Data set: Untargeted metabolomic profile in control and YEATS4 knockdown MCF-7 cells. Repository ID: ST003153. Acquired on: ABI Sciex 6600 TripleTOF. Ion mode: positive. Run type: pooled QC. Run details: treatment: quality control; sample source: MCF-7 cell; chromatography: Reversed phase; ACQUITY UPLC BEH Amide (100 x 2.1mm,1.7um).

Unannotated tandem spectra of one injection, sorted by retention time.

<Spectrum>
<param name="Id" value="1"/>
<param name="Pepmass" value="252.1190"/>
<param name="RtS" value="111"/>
<MZ>43.019 59.045 65.039 67.029 94.042 101.061 136.066 145.082 146.106 196.071</MZ>
<rel_int>3 3 10 3 7 10 100 7 7 17</rel_int>
</Spectrum>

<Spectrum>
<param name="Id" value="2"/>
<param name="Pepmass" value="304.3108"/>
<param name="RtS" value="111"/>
<MZ>58.069 65.039 69.070 70.992 91.056 136.064 212.249 215.115 243.105 304.309</MZ>
<rel_int>17 9 17 9 100 17 43 17 17 43</rel_int>
</Spectrum>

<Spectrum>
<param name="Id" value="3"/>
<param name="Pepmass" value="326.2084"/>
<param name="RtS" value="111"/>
<MZ>41.035 57.071 58.054 59.052 67.051 68.075 69.877 87.046 212.243 220.088</MZ>
<rel_int>50 50 50 50 50 50 50 100 100 100</rel_int>
</Spectrum>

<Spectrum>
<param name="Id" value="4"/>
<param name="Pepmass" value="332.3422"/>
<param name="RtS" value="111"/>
<MZ>40.016 58.067 81.074 88.079 91.056 163.097 175.050 198.141 240.280 284.310</MZ>
<rel_int>14 42 14 14 100 14 14 14 42 28</rel_int>
</Spectrum>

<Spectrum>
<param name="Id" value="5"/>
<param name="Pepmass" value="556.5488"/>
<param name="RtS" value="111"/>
<MZ>77.983 120.836 133.092 148.828 171.876 177.113 234.023 240.289 264.278 279.934</MZ>
<rel_int>100 100 100 100 100 100 100 100 100 100</rel_int>
</Spectrum>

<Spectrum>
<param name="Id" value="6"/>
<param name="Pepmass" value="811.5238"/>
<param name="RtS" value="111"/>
<MZ>86.100 89.059 146.882 184.078 185.090 262.057 653.579 670.597 726.525 794.606</MZ>
<rel_int>3 3 3 100 9 11 14 6 18 31</rel_int>
</Spectrum>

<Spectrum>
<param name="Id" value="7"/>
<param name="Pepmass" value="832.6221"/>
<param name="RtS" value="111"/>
<MZ>86.100 184.079 355.078 522.387 577.557 691.568 773.545 814.589 826.655 832.625</MZ>
<rel_int>2 39 2 2 2 2 3 2 3 100</rel_int>
</Spectrum>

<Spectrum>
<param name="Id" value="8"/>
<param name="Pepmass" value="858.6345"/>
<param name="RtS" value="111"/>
<MZ>89.062 127.848 158.137 184.081 199.106 577.554 603.591 822.530 832.609 858.629</MZ>
<rel_int>4 4 4 54 4 8 8 8 100 49</rel_int>
</Spectrum>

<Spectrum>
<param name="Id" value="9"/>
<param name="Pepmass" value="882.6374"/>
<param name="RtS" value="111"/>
<MZ>142.172 184.078 185.090 186.081 285.292 289.981 346.910 376.991 401.364 858.625</MZ>
<rel_int>33 100 67 33 33 33 33 33 33 100</rel_int>
</Spectrum>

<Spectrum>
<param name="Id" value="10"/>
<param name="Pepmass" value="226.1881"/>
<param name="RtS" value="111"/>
<MZ>57.071 57.921 65.931 67.061 69.075 72.084 81.055 89.031 92.050 120.060</MZ>
<rel_int>50 50 50 50 50 50 50 50 50 100</rel_int>
</Spectrum>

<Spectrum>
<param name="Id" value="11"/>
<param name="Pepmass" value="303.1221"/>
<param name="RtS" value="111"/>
<MZ>58.068 60.045 97.096 108.073 121.856 186.110 187.153 214.108 242.104 285.112</MZ>
<rel_int>20 20 20 20 20 40 40 100 40 80</rel_int>
</Spectrum>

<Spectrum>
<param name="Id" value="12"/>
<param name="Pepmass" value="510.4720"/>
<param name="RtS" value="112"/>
<MZ>85.030 117.000 148.839 155.014 226.881 235.917 255.162 284.268 339.301 510.471</MZ>
<rel_int>28 14 14 14 14 14 14 14 42 100</rel_int>
</Spectrum>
